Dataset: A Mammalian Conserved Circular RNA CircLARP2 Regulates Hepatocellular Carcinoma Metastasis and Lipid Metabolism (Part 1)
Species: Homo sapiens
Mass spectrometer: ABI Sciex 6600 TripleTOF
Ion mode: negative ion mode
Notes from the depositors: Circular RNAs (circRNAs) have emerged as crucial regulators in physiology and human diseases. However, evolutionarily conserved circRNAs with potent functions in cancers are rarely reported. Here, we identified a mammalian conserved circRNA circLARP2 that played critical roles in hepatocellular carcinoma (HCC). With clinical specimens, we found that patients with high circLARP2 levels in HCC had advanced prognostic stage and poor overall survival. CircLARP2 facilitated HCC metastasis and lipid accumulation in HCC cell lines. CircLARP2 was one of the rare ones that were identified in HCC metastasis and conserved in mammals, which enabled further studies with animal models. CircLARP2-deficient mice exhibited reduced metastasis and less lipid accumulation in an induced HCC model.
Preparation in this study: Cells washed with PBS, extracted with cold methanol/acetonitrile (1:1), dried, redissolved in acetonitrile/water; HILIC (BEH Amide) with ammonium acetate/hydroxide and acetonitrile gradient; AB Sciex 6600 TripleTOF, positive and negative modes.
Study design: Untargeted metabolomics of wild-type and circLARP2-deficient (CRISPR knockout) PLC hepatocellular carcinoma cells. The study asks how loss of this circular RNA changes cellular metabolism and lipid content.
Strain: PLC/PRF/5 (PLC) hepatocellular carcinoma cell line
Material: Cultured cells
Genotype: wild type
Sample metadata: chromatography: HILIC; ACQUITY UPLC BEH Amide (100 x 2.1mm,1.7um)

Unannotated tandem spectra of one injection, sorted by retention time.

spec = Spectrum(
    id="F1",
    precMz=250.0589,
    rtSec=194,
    mz_array=[42.000,74.019,80.965,82.046,116.046,130.085],
    intensity_array=[50,50,50,100,50,50]
)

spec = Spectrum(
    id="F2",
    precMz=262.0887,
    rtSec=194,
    mz_array=[42.999,114.037,146.855,146.870],
    intensity_array=[36,100,12,24]
)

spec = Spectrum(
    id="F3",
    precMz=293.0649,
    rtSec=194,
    mz_array=[96.960,114.037,125.046,144.867,172.913],
    intensity_array=[10,10,100,10,10]
)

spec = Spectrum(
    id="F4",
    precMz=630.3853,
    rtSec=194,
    mz_array=[126.017,126.027,146.865,164.075,180.079,264.773,266.805,283.231,301.218,305.152,319.168,320.739,337.245,358.686,465.297,586.376,628.421,630.384],
    intensity_array=[1,3,3,3,1,1,1,3,3,1,1,3,3,1,4,1,4,100]
)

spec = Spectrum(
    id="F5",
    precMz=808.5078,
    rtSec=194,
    mz_array=[152.993,255.228,281.246,391.222,391.236,393.212,417.232,418.243,419.244,435.255,439.222,630.384,719.480,721.486,721.509,722.476,806.486,808.502],
    intensity_array=[4,4,4,12,4,4,8,4,4,4,4,19,21,31,12,8,43,100]
)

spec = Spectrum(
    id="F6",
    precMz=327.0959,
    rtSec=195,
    mz_array=[87.968,92.927,94.922,140.975,193.980,224.960,270.950],
    intensity_array=[50,100,50,50,50,50,50]
)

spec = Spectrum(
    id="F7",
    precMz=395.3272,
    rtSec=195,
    mz_array=[131.085,273.108,395.333],
    intensity_array=[67,33,100]
)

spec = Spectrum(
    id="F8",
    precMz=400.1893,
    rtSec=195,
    mz_array=[92.932,114.056,152.880,226.085,305.223,322.240,366.227,395.319,395.330],
    intensity_array=[100,100,33,33,33,33,33,67,67]
)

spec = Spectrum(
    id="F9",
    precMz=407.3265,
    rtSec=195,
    mz_array=[140.965,145.096,407.321],
    intensity_array=[20,40,100]
)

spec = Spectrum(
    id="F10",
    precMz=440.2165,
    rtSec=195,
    mz_array=[92.925,146.867,204.053,266.115,406.054,407.227,407.310,407.327],
    intensity_array=[50,50,50,50,50,50,50,100]
)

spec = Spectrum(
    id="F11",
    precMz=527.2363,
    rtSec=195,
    mz_array=[78.960,140.004,196.035,279.240,279.249,389.174,453.288,461.238,475.322,476.285,477.356,491.252],
    intensity_array=[16,16,16,100,16,16,31,16,16,31,78,16]
)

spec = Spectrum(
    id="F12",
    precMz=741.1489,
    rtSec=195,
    mz_array=[121.028,165.023,475.325,477.328,741.147],
    intensity_array=[25,75,50,50,100]
)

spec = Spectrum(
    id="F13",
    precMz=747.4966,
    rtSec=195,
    mz_array=[152.993,165.013,283.267,419.250,419.273,437.254,437.277,463.217,465.245,741.143,747.491],
    intensity_array=[10,10,31,72,10,31,10,20,10,20,100]
)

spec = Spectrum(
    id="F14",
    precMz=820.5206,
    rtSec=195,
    mz_array=[152.991,405.219,419.247,419.270,439.228,463.214,709.456,719.446,719.469,723.496,724.517,733.470,733.512,770.594,810.453,810.529,811.498,811.554],
    intensity_array=[14,14,14,14,14,28,14,14,42,56,14,42,14,14,28,100,14,28]
)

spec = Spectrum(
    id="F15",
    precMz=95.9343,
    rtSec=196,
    mz_array=[79.960],
    intensity_array=[100]
)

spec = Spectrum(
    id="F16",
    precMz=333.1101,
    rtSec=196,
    mz_array=[99.009,128.033,149.071,150.056,164.045,164.063,165.058,193.065,198.052,227.070,241.061,258.916],
    intensity_array=[20,100,20,40,20,40,20,20,20,20,40,20]
)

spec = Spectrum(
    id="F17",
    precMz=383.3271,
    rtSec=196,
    mz_array=[41.995,59.014,114.023,125.947,128.030,145.084,145.098,146.094,165.058,383.322],
    intensity_array=[7,7,7,7,7,7,13,7,7,100]
)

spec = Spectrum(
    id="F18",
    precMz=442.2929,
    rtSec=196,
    mz_array=[88.038,145.098,158.091,191.065,226.212,328.086,339.313,383.331,383.350,398.269,412.270,413.281],
    intensity_array=[32,16,16,16,16,16,16,100,16,32,48,16]
)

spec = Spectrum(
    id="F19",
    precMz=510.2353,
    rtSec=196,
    mz_array=[196.037,253.219,255.231,255.246,412.267,450.152,452.265,452.286,510.233],
    intensity_array=[33,33,100,67,67,33,100,67,67]
)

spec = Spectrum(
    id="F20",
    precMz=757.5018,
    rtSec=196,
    mz_array=[136.964,196.035,255.237,313.184,412.262,417.232,452.265,671.426,699.479,699.509,757.493],
    intensity_array=[19,10,29,10,10,10,10,10,10,10,100]
)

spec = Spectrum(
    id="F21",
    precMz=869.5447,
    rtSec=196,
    mz_array=[281.246,303.231,391.228,457.215,565.306,719.423,719.469,720.479,721.483,757.462,782.470,806.446,806.478,806.506,806.534,807.480,808.510,809.474],
    intensity_array=[8,8,8,8,8,16,8,8,72,8,8,16,16,24,16,8,100,8]
)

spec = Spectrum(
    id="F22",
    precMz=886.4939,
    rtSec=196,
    mz_array=[885.544,886.539],
    intensity_array=[1,100]
)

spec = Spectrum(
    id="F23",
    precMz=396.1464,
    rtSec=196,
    mz_array=[286.126],
    intensity_array=[100]
)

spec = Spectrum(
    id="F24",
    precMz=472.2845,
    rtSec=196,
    mz_array=[74.029,92.927,143.052,177.032,196.033,214.052,255.235,256.226,256.246,266.794,452.268,452.283],
    intensity_array=[3,3,12,22,6,9,100,3,3,3,15,9]
)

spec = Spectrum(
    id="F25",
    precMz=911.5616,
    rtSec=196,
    mz_array=[445.273,899.565,908.661,909.538,911.557],
    intensity_array=[1,2,1,23,100]
)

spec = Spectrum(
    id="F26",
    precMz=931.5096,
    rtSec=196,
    mz_array=[909.547,911.548,912.554,931.510],
    intensity_array=[12,100,8,4]
)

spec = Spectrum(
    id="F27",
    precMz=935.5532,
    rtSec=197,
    mz_array=[187.097,779.442,793.395,795.415,805.445,875.562,909.513,909.555,910.543,911.573,912.507,912.549,912.579,912.596,931.442,931.467,931.493,931.532],
    intensity_array=[3,7,7,7,7,7,13,7,7,100,7,10,7,7,10,10,10,7]
)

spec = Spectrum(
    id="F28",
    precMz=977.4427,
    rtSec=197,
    mz_array=[637.240,655.232,659.216,677.221,777.408,778.403,817.400,821.419,911.552,911.595,917.450,917.514,931.510,935.533,935.555,935.576,941.456,942.465],
    intensity_array=[13,26,13,13,26,13,13,13,100,38,52,26,26,65,26,26,75,39]
)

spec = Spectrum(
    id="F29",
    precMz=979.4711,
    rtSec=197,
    mz_array=[241.003,655.239,657.248,657.262,659.223,661.227,677.202,679.222,911.527,911.569,919.481,935.529,941.499,943.484,944.485,977.458,977.515,979.484],
    intensity_array=[6,6,12,6,6,6,6,6,12,18,12,12,30,100,18,12,12,23]
)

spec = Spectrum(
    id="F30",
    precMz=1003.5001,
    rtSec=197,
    mz_array=[639.228,655.225,657.237,657.269,677.243,679.226,885.519,885.536,885.577,886.531,887.544,907.505,941.469,943.466,944.481,967.458,967.515,979.480],
    intensity_array=[4,4,4,9,4,4,13,9,4,4,4,4,13,100,22,13,9,9]
)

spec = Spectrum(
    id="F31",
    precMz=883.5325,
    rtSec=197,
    mz_array=[881.522,883.530],
    intensity_array=[1,100]
)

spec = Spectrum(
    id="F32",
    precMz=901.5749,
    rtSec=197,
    mz_array=[885.544,886.552,901.576],
    intensity_array=[100,7,9]
)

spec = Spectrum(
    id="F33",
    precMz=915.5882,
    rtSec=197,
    mz_array=[241.011,857.528,857.561,858.516,885.548,886.535,886.569,898.752,901.467,901.585,902.564,912.698,915.583],
    intensity_array=[2,6,2,2,65,10,10,2,2,64,8,2,100]
)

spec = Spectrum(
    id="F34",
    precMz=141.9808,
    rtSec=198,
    mz_array=[76.021,95.936,97.928,139.986],
    intensity_array=[5,99,100,9]
)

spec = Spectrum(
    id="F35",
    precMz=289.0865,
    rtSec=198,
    mz_array=[74.027,94.920,96.031,96.925,99.056,108.016,110.058,150.056,164.052,167.088,179.082,211.069],
    intensity_array=[100,33,33,33,33,33,33,33,33,33,67,33]
)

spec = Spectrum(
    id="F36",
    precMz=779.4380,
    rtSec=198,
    mz_array=[92.925,671.463,685.440,685.477,685.510,736.354,772.499,779.427],
    intensity_array=[14,14,29,29,29,14,43,100]
)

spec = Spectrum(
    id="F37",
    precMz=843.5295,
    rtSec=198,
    mz_array=[281.241,685.278,685.300,697.474,701.290,713.305,724.483,725.478,725.500,784.444,784.483,784.503,784.531,797.406,808.498,812.547,813.532,843.517],
    intensity_array=[7,7,7,20,7,7,7,20,27,7,34,13,7,7,7,67,7,100]
)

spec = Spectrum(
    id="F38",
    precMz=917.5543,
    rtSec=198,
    mz_array=[859.516,871.538,872.529,899.510],
    intensity_array=[4,100,11,3]
)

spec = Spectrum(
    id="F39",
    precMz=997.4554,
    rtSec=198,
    mz_array=[210.941,631.231,857.520,859.525,859.554,871.546,872.525,872.558,899.544,917.471,917.514,917.586,918.429,918.472,918.502,959.451,961.454,961.515],
    intensity_array=[5,5,10,15,10,100,10,10,10,42,72,24,10,10,10,10,10,10]
)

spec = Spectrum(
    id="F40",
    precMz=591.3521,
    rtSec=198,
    mz_array=[128.035,150.058,260.914,591.344],
    intensity_array=[7,4,4,100]
)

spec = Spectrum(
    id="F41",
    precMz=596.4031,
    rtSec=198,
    mz_array=[110.027,126.021,130.083,140.974,152.995,195.977,198.084,226.216,255.107,258.134,268.794,270.788,283.236,337.245,465.300,591.333,591.371,596.401],
    intensity_array=[4,3,1,1,1,1,1,1,1,1,1,1,8,3,5,6,4,100]
)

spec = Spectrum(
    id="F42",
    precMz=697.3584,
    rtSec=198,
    mz_array=[115.046,140.975,283.229,283.250,293.255,337.245,391.217,411.323,465.285,465.318,581.310,591.320,591.340,596.394,597.276,597.304,597.373,697.362],
    intensity_array=[4,4,4,4,4,8,4,4,4,4,12,4,8,100,4,4,8,44]
)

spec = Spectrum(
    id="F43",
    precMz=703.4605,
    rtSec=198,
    mz_array=[391.219,396.084,419.249,437.489,596.394,597.421,645.456,667.391,697.314,697.340,697.488],
    intensity_array=[11,11,11,11,100,11,11,11,22,56,11]
)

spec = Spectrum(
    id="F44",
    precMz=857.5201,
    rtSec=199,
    mz_array=[855.516,857.515],
    intensity_array=[1,100]
)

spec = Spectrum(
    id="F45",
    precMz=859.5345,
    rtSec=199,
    mz_array=[241.015,857.511,859.528],
    intensity_array=[1,16,100]
)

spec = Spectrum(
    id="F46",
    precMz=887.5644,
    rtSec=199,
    mz_array=[859.532,860.534,887.560],
    intensity_array=[11,1,100]
)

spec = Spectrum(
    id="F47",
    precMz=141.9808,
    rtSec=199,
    mz_array=[78.025,97.931],
    intensity_array=[9,100]
)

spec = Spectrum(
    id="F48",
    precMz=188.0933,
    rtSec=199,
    mz_array=[43.020,97.931],
    intensity_array=[100,100]
)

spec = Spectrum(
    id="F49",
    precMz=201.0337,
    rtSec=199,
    mz_array=[41.999,59.011,172.040],
    intensity_array=[100,100,100]
)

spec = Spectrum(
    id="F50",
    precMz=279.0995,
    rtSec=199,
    mz_array=[41.000,73.032,92.048,136.039,144.874,146.860,148.080,161.080,175.080,175.091,252.064],
    intensity_array=[25,25,25,100,50,25,25,25,25,25,25]
)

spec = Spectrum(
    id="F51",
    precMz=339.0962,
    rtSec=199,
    mz_array=[177.040,267.067,269.117],
    intensity_array=[100,100,100]
)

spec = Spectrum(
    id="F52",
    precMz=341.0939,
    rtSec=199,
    mz_array=[92.925,298.068,339.183],
    intensity_array=[100,50,50]
)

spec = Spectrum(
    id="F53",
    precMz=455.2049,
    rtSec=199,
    mz_array=[140.077,145.067,158.089,178.086,183.151,266.204,292.044,314.135,350.276,368.289,412.279],
    intensity_array=[33,33,100,33,33,67,33,33,67,33,100]
)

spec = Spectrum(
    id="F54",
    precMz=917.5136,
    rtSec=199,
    mz_array=[94.924,241.005,631.220,697.459,697.492,784.491,784.518,784.534,829.427,845.514,846.466,846.523,857.466,857.503,857.523,859.499,899.505,899.539],
    intensity_array=[3,3,3,7,3,10,7,3,3,100,3,17,3,7,3,10,10,10]
)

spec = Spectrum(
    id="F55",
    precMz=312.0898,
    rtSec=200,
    mz_array=[119.053,160.042,163.047,246.074],
    intensity_array=[100,100,100,100]
)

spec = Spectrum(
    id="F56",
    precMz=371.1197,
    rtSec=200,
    mz_array=[123.060,202.083],
    intensity_array=[100,100]
)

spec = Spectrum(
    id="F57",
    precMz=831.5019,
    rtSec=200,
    mz_array=[281.248,417.229,417.246,419.261,435.240,673.488,699.482,700.475,700.523,745.471,760.470,760.504,760.520,786.523,787.520,787.583,828.921,831.496],
    intensity_array=[3,4,5,2,2,6,22,2,3,3,4,8,4,31,5,2,2,100]
)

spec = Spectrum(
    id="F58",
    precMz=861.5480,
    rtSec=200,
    mz_array=[847.525,861.544],
    intensity_array=[2,100]
)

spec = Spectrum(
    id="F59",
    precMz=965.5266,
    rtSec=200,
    mz_array=[861.544,862.550,965.518],
    intensity_array=[100,6,3]
)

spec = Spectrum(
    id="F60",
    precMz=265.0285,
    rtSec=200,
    mz_array=[96.964,100.001,137.000,138.003,139.008,140.014,146.861,148.862,163.001,164.019],
    intensity_array=[53,13,13,27,13,13,27,13,13,100]
)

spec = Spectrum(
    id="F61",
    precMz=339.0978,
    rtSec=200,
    mz_array=[74.024,144.866,148.860,269.100],
    intensity_array=[100,100,100,100]
)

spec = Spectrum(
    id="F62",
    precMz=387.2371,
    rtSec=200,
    mz_array=[41.998,74.025,240.220,291.204,292.205,308.220,308.243,309.230,341.217,341.243,353.225],
    intensity_array=[25,75,25,50,100,25,25,100,50,50,100]
)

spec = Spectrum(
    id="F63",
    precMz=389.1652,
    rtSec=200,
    mz_array=[74.022,143.047,253.218,292.207,292.219,309.213,309.235,341.230,345.161,353.211,389.160],
    intensity_array=[33,33,33,67,33,33,100,33,33,33,33]
)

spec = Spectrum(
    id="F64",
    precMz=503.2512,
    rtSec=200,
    mz_array=[99.055,189.072,240.215,288.107,342.132,353.222,416.217,473.235],
    intensity_array=[50,50,50,50,50,50,50,100]
)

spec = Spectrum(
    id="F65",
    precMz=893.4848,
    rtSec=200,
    mz_array=[87.971,441.247,473.235,833.503,835.517,893.472],
    intensity_array=[25,25,50,75,50,100]
)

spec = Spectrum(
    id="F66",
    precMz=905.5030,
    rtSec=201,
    mz_array=[87.975,142.971,685.314,835.517,847.533,869.762,887.514,893.472,893.497,893.522,893.548,905.516],
    intensity_array=[16,16,16,31,31,16,16,63,63,16,16,100]
)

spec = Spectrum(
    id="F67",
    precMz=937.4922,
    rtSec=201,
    mz_array=[673.229,861.568,887.530,893.447,893.506,901.402,905.389,905.415,905.470,905.525,906.506,906.565],
    intensity_array=[33,67,33,33,33,33,33,33,67,100,33,33]
)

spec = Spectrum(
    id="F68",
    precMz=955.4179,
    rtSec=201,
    mz_array=[92.929,253.223,655.210,805.987,893.464,895.443,895.468,896.448,905.453,905.495,905.533,917.462,919.153,919.485,920.486,937.467,937.566,955.407],
    intensity_array=[6,6,6,13,6,6,19,13,13,6,6,13,6,100,13,31,13,19]
)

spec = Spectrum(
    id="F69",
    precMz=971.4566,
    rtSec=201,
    mz_array=[89.968,655.249,671.207,675.992,895.468,905.529,917.445,918.505,919.502,933.432,935.416,935.446,937.459,937.506,955.467,955.506,955.554,971.461],
    intensity_array=[20,20,20,20,40,20,20,20,100,20,40,40,40,40,40,40,40,80]
)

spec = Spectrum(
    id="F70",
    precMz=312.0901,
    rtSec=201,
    mz_array=[47.000,74.021,98.019,107.053,114.058,116.052,118.048,128.051,130.065,132.047,135.048,146.047,148.040,157.046,159.089,160.044,163.049,202.085],
    intensity_array=[67,33,33,33,33,100,33,33,33,33,33,33,33,33,33,67,33,67]
)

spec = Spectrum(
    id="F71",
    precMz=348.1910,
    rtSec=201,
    mz_array=[88.043,160.042,167.075,236.068,250.078,259.145,262.080,268.092,312.086],
    intensity_array=[67,33,33,33,33,33,33,33,100]
)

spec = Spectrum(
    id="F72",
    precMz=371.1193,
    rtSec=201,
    mz_array=[59.018,123.054,139.057,169.062,277.091,327.079],
    intensity_array=[100,100,100,100,100,100]
)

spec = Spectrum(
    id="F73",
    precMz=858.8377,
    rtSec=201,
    mz_array=[78.958,96.970,152.998,222.994,241.013,255.235,256.230,279.228,281.241,281.260,303.219,303.231,391.222,417.247,440.220,645.442,856.833,856.857],
    intensity_array=[40,20,40,20,60,40,20,20,40,40,20,40,80,60,40,40,100,40]
)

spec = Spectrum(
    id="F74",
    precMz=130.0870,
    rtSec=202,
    mz_array=[97.934],
    intensity_array=[100]
)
